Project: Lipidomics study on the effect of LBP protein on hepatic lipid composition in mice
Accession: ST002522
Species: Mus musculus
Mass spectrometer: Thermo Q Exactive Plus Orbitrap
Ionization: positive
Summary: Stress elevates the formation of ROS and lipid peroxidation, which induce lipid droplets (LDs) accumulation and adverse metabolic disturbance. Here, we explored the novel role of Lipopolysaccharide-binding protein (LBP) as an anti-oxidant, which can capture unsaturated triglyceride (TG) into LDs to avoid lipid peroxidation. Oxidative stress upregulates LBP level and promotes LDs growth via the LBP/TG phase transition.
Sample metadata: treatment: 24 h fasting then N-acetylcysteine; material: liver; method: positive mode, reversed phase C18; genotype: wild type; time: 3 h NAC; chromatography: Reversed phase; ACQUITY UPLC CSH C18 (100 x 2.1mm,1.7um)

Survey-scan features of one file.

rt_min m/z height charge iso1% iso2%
7.63 804.5517 1.0e8 1 54 -
7.63 730.5368 8.9e7 1 43 11
7.63 852.5504 2.9e7 1 54 -
7.63 575.5018 1.4e7 1 42 7
7.72 792.5517 1.4e8 1 49 13
7.74 880.5825 3.0e7 1 53 23
7.76 689.5584 2.2e7 1 43 10
7.76 878.5724 1.7e7 1 49 -
7.76 601.5182 1.2e7 1 41 -
7.78 756.5520 3.6e8 1 47 12
7.80 856.5825 9.8e7 1 53 17
7.82 806.5672 1.3e9 1 51 14
7.82 788.5206 6.6e8 1 50 14
7.82 1576.0339 2.9e7 1 103 58
7.82 1594.0807 2.9e7 1 101 51
7.82 1612.1271 2.3e7 1 94 52
7.82 201.6386 1.3e7 2 16 -
7.86 780.5523 1.4e8 - - -
7.88 832.5823 2.2e8 1 51 15
7.88 738.5058 1.3e7 1 44 -
7.91 818.5670 6.3e7 1 51 14
7.92 762.5051 1.8e7 1 52 -
7.94 698.4981 3.3e7 1 49 12
7.94 764.5430 3.2e7 1 45 11
7.94 575.5017 2.9e7 1 40 8
7.94 726.5294 1.4e7 1 45 -
7.98 814.5722 2.6e7 1 49 15
8.00 804.5495 2.6e7 1 52 -
8.00 719.5692 1.3e7 1 42 12
8.02 782.5675 1.9e9 1 48 13
8.02 1564.1272 5.6e7 1 99 45
8.04 768.5523 4.0e7 1 52 14
8.10 1210.8109 1.9e7 1 81 33
8.12 814.5357 3.9e7 1 50 15
8.12 882.5984 2.2e7 1 65 18
8.14 764.5206 9.0e7 1 47 13
8.18 790.5348 3.7e7 1 49 16
8.18 794.5675 3.5e7 1 47 15
8.18 776.5206 1.3e7 1 51 -
8.21 756.5520 2.7e8 1 47 13
8.21 778.5329 1.4e7 1 41 -
8.23 744.5523 1.0e8 1 44 12
8.23 858.5982 4.4e7 1 52 15
8.29 201.6447 3.2e7 2 12 -
8.29 806.6574 3.0e7 1 48 -
8.29 201.8953 1.5e7 - - -
8.29 806.4531 1.0e7 - - -
8.31 1612.1278 2.3e8 1 101 56
8.31 201.8893 2.5e7 - - -
8.32 806.5678 4.5e9 1 50 15
8.32 201.6387 4.8e7 2 14 -
8.34 928.5873 2.1e7 1 48 17
8.35 740.5216 4.4e7 1 48 11
8.36 772.5258 4.0e7 1 52 13
8.36 1509.1325 1.9e7 1 88 48
8.37 703.5736 4.7e8 1 42 10
8.37 770.5678 2.0e7 1 44 -
8.41 1638.1432 7.2e7 1 113 62
8.43 832.5826 1.2e9 1 54 15
8.43 1664.1591 3.1e7 1 107 58
8.43 208.1422 1.2e7 2 15 -
8.44 706.5370 6.4e7 1 42 12
8.44 854.5652 3.0e7 1 50 15
8.44 840.5513 1.2e7 1 62 19
8.47 828.5494 3.4e7 1 46 -
8.47 830.5663 1.2e7 1 48 -
8.53 792.5514 2.7e7 1 55 -
8.53 794.5659 1.2e7 1 39 19
8.53 766.5727 1.1e7 1 49 -
8.54 836.5411 7.0e7 1 53 18
8.56 732.5524 3.6e8 1 43 10
8.56 858.5985 7.8e7 1 57 16
8.56 729.5897 3.6e7 1 45 11
8.58 904.5885 2.7e8 1 55 16
8.58 627.5340 1.5e8 1 47 10
8.58 887.5623 8.0e7 1 57 15
8.60 1669.1229 1.2e7 1 105 57
8.62 782.5676 3.0e9 1 49 14
8.62 1564.1280 1.2e8 1 99 49
8.62 1651.0759 1.9e7 1 103 57
8.64 1546.0810 5.6e7 1 106 54
8.65 764.5210 9.0e8 1 47 13
8.65 1528.0344 4.3e7 1 81 46
8.65 623.5026 1.2e7 1 51 12
8.67 1590.1432 3.5e7 1 97 46
8.69 1572.0966 2.3e7 1 96 50
8.71 808.5824 1.2e9 1 51 15
8.71 820.5825 2.3e7 1 54 16
8.71 1554.0495 2.0e7 1 87 53
8.71 1616.1579 1.5e7 1 109 47
8.73 790.5357 8.9e8 1 50 13
8.73 1598.1150 2.3e7 1 94 45
8.73 202.1424 1.2e7 2 14 -
8.73 749.5310 1.1e7 1 38 -
8.75 766.5580 3.7e7 1 44 14
8.75 1580.0635 3.6e7 1 107 53
8.75 577.5177 3.2e7 1 44 9
8.75 649.5180 1.1e7 1 39 15
8.77 790.5720 3.9e8 1 51 13
8.77 834.5979 7.3e7 1 53 14
8.77 880.5888 3.2e7 1 47 13
8.77 540.5338 2.5e7 1 38 -
8.77 1567.1470 2.0e7 - - -
8.77 603.5338 2.0e7 1 37 -
8.78 1548.1102 4.3e7 1 99 47
8.78 1540.1282 1.7e7 1 90 -
8.82 758.5679 4.0e9 1 47 12
8.82 1516.1281 2.1e8 1 93 49
8.86 705.5893 3.0e7 1 38 -
8.88 816.5506 1.6e7 1 51 -
8.90 820.5828 2.0e8 1 53 15
8.90 816.5883 4.2e7 1 51 -
8.90 605.3155 9.9e6 1 32 -
8.91 784.5831 1.7e9 1 48 13
8.91 1542.1432 5.2e7 1 99 45
8.93 1568.1577 3.0e7 1 101 53
8.95 740.5211 4.4e8 1 48 12
8.95 1524.0964 2.2e7 1 104 42
8.95 1498.0811 1.5e7 1 105 47
8.95 730.5397 1.3e7 1 37 -
8.95 1480.0340 1.2e7 1 117 55
8.98 792.5878 1.7e8 1 51 13
9.00 1194.8159 1.6e8 1 84 37
9.00 812.5418 1.7e7 - - -
9.00 1222.8464 1.2e7 1 87 -
9.02 834.5984 1.8e8 1 52 15
9.02 720.5528 7.9e7 1 47 10
9.02 717.5896 2.7e7 1 46 10
9.04 766.5363 4.6e8 1 47 13
9.04 818.6033 3.1e7 1 50 -
9.04 796.5830 3.0e7 1 45 12
9.04 1532.0656 1.4e7 1 91 47
9.04 603.5339 1.1e7 1 51 11
9.06 906.6044 5.6e7 1 56 17
9.06 629.5498 3.0e7 1 46 12
9.06 889.5776 1.7e7 1 49 17
9.06 1574.1129 1.1e7 1 102 67
9.07 808.5829 9.3e8 1 51 18
9.07 1616.1591 1.2e7 1 98 81
9.07 202.1425 9.7e6 2 16 -
9.09 1592.1585 2.0e7 1 87 49
9.09 793.5550 1.4e7 1 33 -
9.11 753.6119 3.1e7 1 44 10
9.12 766.5726 1.8e8 1 49 12
9.12 860.6142 1.7e7 1 64 18
9.14 1532.1003 1.5e7 1 89 44
9.16 748.5259 7.5e8 1 49 13
9.16 716.5211 2.8e8 1 43 10
9.16 1496.0437 3.1e7 1 94 47
9.16 1464.0392 2.6e7 1 82 39
9.18 792.5878 2.3e8 1 50 13
9.18 746.5684 7.2e7 1 44 -
9.18 606.5086 1.0e7 - - -
9.21 796.5826 2.1e8 1 50 13
9.21 778.5361 9.5e7 1 50 13
9.21 811.6014 8.3e7 1 30 5
9.25 774.5415 2.4e8 1 49 13
9.25 742.5369 2.1e8 1 44 11
9.25 822.5984 3.5e7 1 53 13
9.25 1516.0686 9.8e6 1 95 47
9.31 706.5397 2.4e7 1 49 13
9.32 768.5882 1.1e8 1 50 13
9.34 742.5731 1.8e8 1 47 13
9.34 750.5409 4.4e7 1 48 12
9.36 804.5882 1.8e7 1 58 -
9.37 794.6035 1.1e8 1 51 10
9.37 632.5244 2.8e7 1 43 10
9.39 772.5833 2.1e8 1 48 13
9.39 766.5369 1.3e8 1 46 15
9.43 1644.1914 1.1e7 1 99 52
9.45 834.5991 4.3e9 1 54 15
9.45 1668.1911 1.7e8 1 111 59
9.45 208.6465 5.1e7 2 15 -
9.45 208.8972 2.8e7 - - -
9.46 208.6528 3.4e7 2 13 -
9.46 208.9035 1.6e7 - - -
9.50 724.5265 1.8e8 1 45 11
9.50 860.6136 4.4e7 1 64 18
9.50 1558.1182 1.8e7 1 93 61
9.52 792.5518 9.0e7 1 50 14
9.52 632.5245 2.3e7 1 38 -
9.54 750.5415 1.9e8 1 46 13
9.54 754.5365 3.6e7 1 47 -
9.54 744.5887 3.2e7 1 54 14
9.54 924.5934 1.6e7 1 58 16
9.54 1584.1324 1.4e7 1 100 45
9.54 856.5808 1.3e7 1 53 -
9.55 682.5398 1.4e8 1 49 12
9.55 792.5889 4.1e7 1 54 -
9.55 768.5509 1.4e7 1 51 -
9.59 1568.1590 3.3e7 1 95 55
9.59 756.5482 9.9e6 1 43 -
9.61 734.5678 1.9e9 1 45 12
9.61 731.6054 5.0e8 1 46 12
9.61 1468.1273 5.6e7 1 84 42
9.61 1465.1653 1.5e7 1 102 46
9.62 776.5565 2.8e7 1 56 16
9.64 1494.1428 4.4e7 1 89 45
9.64 890.6549 1.1e7 1 50 -
9.66 782.5662 2.0e7 - - -
9.66 822.5982 1.7e7 1 55 14
9.66 1594.1745 1.4e7 1 83 -
9.70 760.5833 2.8e9 1 47 12
9.70 1520.1592 9.5e7 1 99 47
9.72 700.5266 3.4e7 1 40 9
9.72 752.5581 1.6e7 1 47 -
9.73 762.5445 1.6e7 1 56 -
9.75 1570.1753 5.1e7 1 96 49
9.75 1552.1284 2.9e7 1 83 41
9.77 810.5985 2.1e9 1 50 14
9.77 1620.1902 5.4e7 1 106 53
9.77 202.6463 2.2e7 2 13 -
9.77 202.6525 1.3e7 2 13 -
9.77 202.8970 1.1e7 - - -
9.79 1602.1433 5.5e7 1 101 56
9.81 792.5520 1.5e9 1 50 13
9.81 1584.0968 1.2e8 1 97 52
9.81 651.5341 2.2e7 1 41 13
9.81 1646.2055 1.2e7 1 100 53
9.83 836.6136 3.2e8 1 54 16
9.83 818.5663 2.0e7 1 54 -
9.83 1628.1584 1.1e7 1 88 45
9.85 726.5424 2.0e7 1 41 12
9.87 538.5183 6.6e7 1 40 6
9.87 520.5078 3.6e7 1 39 8
9.90 658.5400 1.3e8 1 42 9
9.92 818.6040 5.2e7 1 56 19
9.94 750.5422 5.3e7 1 49 13
9.94 794.6033 3.8e7 1 52 14
9.94 1596.1903 1.3e7 1 87 60
9.96 1578.1444 2.2e7 1 90 53
9.98 786.5993 3.3e9 1 49 14
9.98 1572.1908 1.2e8 1 95 48
9.98 684.5551 3.0e7 1 49 11
10.01 663.4529 1.4e8 1 45 12
10.01 680.4794 7.3e7 1 48 12
10.01 564.5338 9.9e6 1 36 -
10.03 764.5730 7.7e7 1 53 15
10.03 750.5573 2.8e7 1 52 -
10.03 708.5111 2.3e7 1 47 10
10.05 848.6140 1.6e8 1 54 17
10.05 718.5373 7.0e7 1 41 9
10.05 808.5805 1.9e7 1 45 -
10.05 776.5584 1.5e7 1 56 -
10.06 733.6208 1.9e7 1 51 13
10.06 608.5244 1.8e7 1 42 12
10.10 1554.1438 2.1e7 1 89 53
10.11 768.5524 1.5e9 1 49 13
10.11 1536.0969 1.4e8 1 92 46
10.11 627.5344 2.3e7 1 44 11
10.13 1562.1115 2.0e7 1 99 42
10.15 794.5671 1.3e8 1 48 12
10.15 568.5650 4.5e7 1 38 9
10.15 820.6195 2.8e7 1 55 18
10.15 796.6192 1.4e7 1 56 -
10.17 718.5732 1.2e8 1 47 11
10.17 862.6298 1.0e8 1 61 17
10.17 824.6140 1.0e7 1 59 -
10.18 634.5396 7.0e8 1 43 10
10.18 748.5838 5.1e7 1 46 10
10.18 617.5134 3.6e7 1 42 10
10.18 639.4946 3.5e7 1 46 11
10.18 337.2726 2.6e7 1 25 -
10.18 599.5026 1.3e7 1 39 9
10.22 836.6140 1.2e9 1 53 16
10.22 745.6210 3.0e7 1 52 11
10.22 858.5957 1.9e7 1 50 16
10.22 1604.1599 1.4e7 1 91 49
10.22 1672.2217 1.3e7 1 98 58
10.22 209.1502 1.2e7 2 13 -
10.25 744.5878 4.1e7 1 40 -
10.27 812.6142 5.1e8 1 49 14
10.29 774.5991 6.6e7 1 48 -
10.29 794.6041 2.0e7 1 54 -
10.31 744.5523 5.3e8 1 47 12
10.31 776.5568 4.9e8 1 51 13
10.31 1520.1013 2.6e7 1 99 51
10.31 1488.0960 1.7e7 1 95 38
10.31 603.5341 1.0e7 1 35 -
10.32 752.5571 5.1e7 1 46 14
10.32 1552.1067 1.2e7 1 95 45
10.34 720.5890 1.0e8 1 41 10
10.34 806.5677 8.6e7 1 55 17
10.36 824.6143 8.7e7 1 55 16
10.38 850.6297 1.7e7 1 55 13
10.39 746.6041 1.5e8 1 46 11
10.44 658.5399 1.1e8 1 45 -
10.44 663.4951 2.3e7 1 47 -
10.45 758.5684 2.0e7 - - -
10.47 660.5546 5.0e7 1 41 10
10.49 796.6193 3.7e7 1 55 13
10.49 689.5107 2.7e7 1 44 10
10.49 712.5869 1.8e7 1 51 12
10.51 684.5553 1.6e8 1 47 12
10.51 779.5764 1.9e7 - - -
10.51 770.6045 1.8e7 1 43 -
10.55 794.5680 6.6e8 1 50 14
10.55 800.6141 1.2e8 1 49 14
10.55 1588.1287 3.2e7 1 96 53
10.55 816.5496 9.9e6 1 45 11
10.56 676.5269 1.1e7 1 42 10
10.58 838.6298 3.7e8 1 53 15
10.60 770.5681 7.1e7 1 48 12
10.60 862.6298 5.9e7 1 52 -
10.62 575.4293 4.1e7 1 38 8
10.64 702.5422 1.1e8 1 44 10
10.64 684.2025 2.9e7 1 62 48
10.66 752.5575 1.8e8 1 49 13
10.68 778.5728 1.2e8 1 49 12
10.68 782.5675 4.3e7 1 52 -
10.68 864.6423 1.8e7 1 52 17
10.70 772.6198 3.3e7 1 48 12
10.72 728.5579 8.4e7 1 43 10
10.74 784.5808 2.2e7 1 46 -
10.76 762.5992 6.3e8 1 46 12
10.76 634.5400 3.7e7 1 44 11
10.78 686.5711 5.2e7 1 51 13
10.78 785.6516 4.6e7 1 48 14
10.78 850.6297 2.1e7 1 53 16
10.81 759.6363 2.1e8 1 46 11
10.86 788.6147 1.1e9 1 49 14
10.86 660.5553 8.8e7 1 47 10
10.86 1576.2221 1.7e7 1 98 54
10.86 754.5737 1.2e7 1 49 13
10.87 728.5579 6.4e7 1 45 13
10.87 1204.7752 1.7e7 1 66 30
10.87 780.5896 1.4e7 1 46 -
10.91 811.6667 2.9e8 1 54 14
10.91 796.5829 7.6e7 1 47 14
10.91 838.6299 3.2e7 1 46 -
10.91 820.5825 1.9e7 1 54 15
10.91 772.6276 1.5e7 1 52 12
10.91 864.6453 1.5e7 1 53 16
10.97 785.6522 4.8e7 1 51 13
10.99 814.6301 1.2e8 1 50 13
11.05 610.5399 4.4e8 1 42 9
11.05 615.4947 1.2e8 1 40 9
11.05 313.2729 2.7e7 1 20 -
11.05 575.5020 2.4e7 1 38 12
11.05 631.4693 1.6e7 1 40 13
11.05 1181.0384 1.1e7 1 69 30
11.07 566.5497 3.0e8 1 39 8
11.07 548.5393 1.6e8 1 40 8
11.07 588.5321 4.6e7 1 37 9
11.08 778.5734 3.6e7 1 47 -
11.10 640.6226 1.9e7 1 40 9
11.10 808.5834 1.7e7 1 50 -
11.10 720.5534 1.6e7 1 47 13
11.10 828.6490 1.0e7 1 65 16
11.12 337.2729 3.3e7 1 23 3
11.14 636.5560 1.0e9 1 43 10
11.14 641.5102 1.5e8 1 44 9
11.14 601.5187 4.0e7 1 39 11
11.14 339.2886 3.4e7 1 21 -
11.14 619.5295 2.9e7 1 42 10
11.14 657.4852 2.0e7 1 45 13
11.14 664.5868 1.3e7 1 42 11
11.18 660.5556 1.2e7 1 45 -
11.20 746.5685 6.8e7 1 45 11
11.23 796.5837 1.6e7 1 53 13
11.23 761.6520 1.0e7 1 48 11
11.28 686.5713 2.4e7 1 52 12
11.30 808.6644 1.0e7 1 50 28
11.32 746.6051 1.3e7 1 45 -
11.32 776.6150 1.1e7 1 47 -
11.34 799.6673 3.8e7 1 51 14
11.34 831.6929 1.2e7 1 52 15
11.38 662.5712 2.9e7 1 47 -
11.38 667.5266 1.5e7 1 44 11
11.40 773.6523 4.9e7 1 52 13
11.40 802.6306 2.0e7 1 50 14
11.42 804.5886 4.4e7 1 52 12
11.45 780.5885 3.3e7 1 53 12
11.49 596.5965 1.1e8 1 41 9
11.49 748.6202 2.2e7 1 47 12
11.58 691.5262 2.7e7 1 51 -
11.58 714.6029 1.2e7 1 46 -
11.60 686.5713 6.4e7 1 47 -
11.60 662.5714 2.1e7 1 44 -
11.67 758.2203 4.1e7 1 73 59
11.67 580.5652 1.1e7 1 40 8
11.67 622.6129 9.8e6 1 43 7
11.69 688.5864 4.2e7 1 47 12
11.69 704.5575 2.7e7 1 44 10
11.69 693.5416 2.1e7 1 44 12
11.78 730.5735 8.2e7 1 45 12
11.78 603.4613 3.8e7 1 41 9
11.78 780.5890 2.7e7 1 50 -
11.78 648.5196 1.4e7 1 43 11
11.78 625.4437 9.8e6 1 40 8
11.84 591.4953 1.1e7 1 38 9
11.84 972.7330 1.1e7 1 58 19
11.87 835.6640 6.4e7 1 53 15
11.87 790.6307 2.8e7 1 50 13
11.87 1626.3589 1.2e7 1 96 58
11.89 813.6829 1.1e9 1 53 15
11.89 816.6451 5.4e7 1 49 16
11.89 203.4175 1.2e7 2 13 -
11.95 787.6671 7.3e8 1 49 14
11.95 662.5709 3.0e8 1 46 11
